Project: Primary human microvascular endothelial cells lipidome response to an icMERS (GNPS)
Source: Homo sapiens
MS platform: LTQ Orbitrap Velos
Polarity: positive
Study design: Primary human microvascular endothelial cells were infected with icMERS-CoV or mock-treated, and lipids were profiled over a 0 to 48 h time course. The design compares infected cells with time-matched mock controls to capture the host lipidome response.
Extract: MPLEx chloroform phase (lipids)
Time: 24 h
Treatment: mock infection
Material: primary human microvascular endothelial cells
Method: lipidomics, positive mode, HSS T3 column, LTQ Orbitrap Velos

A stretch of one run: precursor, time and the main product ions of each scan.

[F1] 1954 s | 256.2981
  239.233 = 100
  238.195 = 37
  229.185 = 3
  221.197 = 73
  220.191 = 5
  211.235 = 3
  203.217 = 39
  201.057 = 8
  197.091 = 3
  196.207 = 15
  195.213 = 5
  165.177 = 5
  129.150 = 3
  109.124 = 3

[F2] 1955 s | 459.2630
  403.222 = 100

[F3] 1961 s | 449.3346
  432.221 = 9
  431.410 = 100
  413.374 = 6
  403.439 = 5
  393.235 = 10
  392.408 = 4
  391.308 = 26
  389.374 = 9
  375.396 = 5
  347.312 = 4
  165.153 = 7
  151.054 = 4
  137.131 = 4
  123.080 = 9

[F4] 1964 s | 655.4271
  638.387 = 100
  637.648 = 16
  599.467 = 9
  597.433 = 9
  543.402 = 3
  328.408 = 5

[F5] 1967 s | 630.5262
  612.575 = 4
  519.448 = 20
  518.464 = 100
  476.425 = 13
  475.443 = 7
  270.333 = 4

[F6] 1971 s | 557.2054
  540.058 = 100
  538.497 = 3
  501.354 = 31
  340.008 = 10
  183.174 = 12

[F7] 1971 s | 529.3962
  473.279 = 84
  417.217 = 100
  361.154 = 9
  267.113 = 16
  211.051 = 8

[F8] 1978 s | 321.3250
  303.283 = 100
  219.240 = 11
  205.171 = 9
  195.204 = 9
  191.241 = 7
  177.214 = 8
  165.194 = 7
  163.145 = 7
  153.193 = 6
  151.163 = 10
  137.175 = 9
  125.165 = 7
  111.150 = 10
  109.095 = 10

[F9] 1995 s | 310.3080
  293.308 = 36
  292.234 = 37
  275.221 = 20
  268.274 = 21
  254.255 = 69
  240.204 = 83
  226.223 = 100
  212.255 = 73
  198.158 = 56
  184.193 = 34
  170.184 = 21
  156.138 = 12
  111.142 = 14
  97.104 = 14

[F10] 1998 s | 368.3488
  368.354 = 100
  350.339 = 20
  340.356 = 11
  326.340 = 6
  323.329 = 3
  310.309 = 9
  309.312 = 1
  298.309 = 23
  282.314 = 9
  270.315 = 2
  123.116 = 2
  109.101 = 2
  97.100 = 1
  95.085 = 2

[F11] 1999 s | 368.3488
  351.361 = 7
  350.319 = 100
  341.423 = 3
  340.347 = 45
  332.355 = 7
  323.392 = 3
  312.242 = 3
  310.323 = 18
  309.321 = 5
  298.294 = 29
  282.303 = 10
  256.279 = 4

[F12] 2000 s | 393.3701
  393.367 = 100
  376.257 = 15
  375.359 = 19
  351.360 = 66
  335.329 = 79
  151.147 = 19
  151.027 = 18
  150.026 = 30
  149.023 = 34
  137.132 = 18
  123.116 = 40
  109.100 = 46
  97.100 = 13
  95.085 = 18
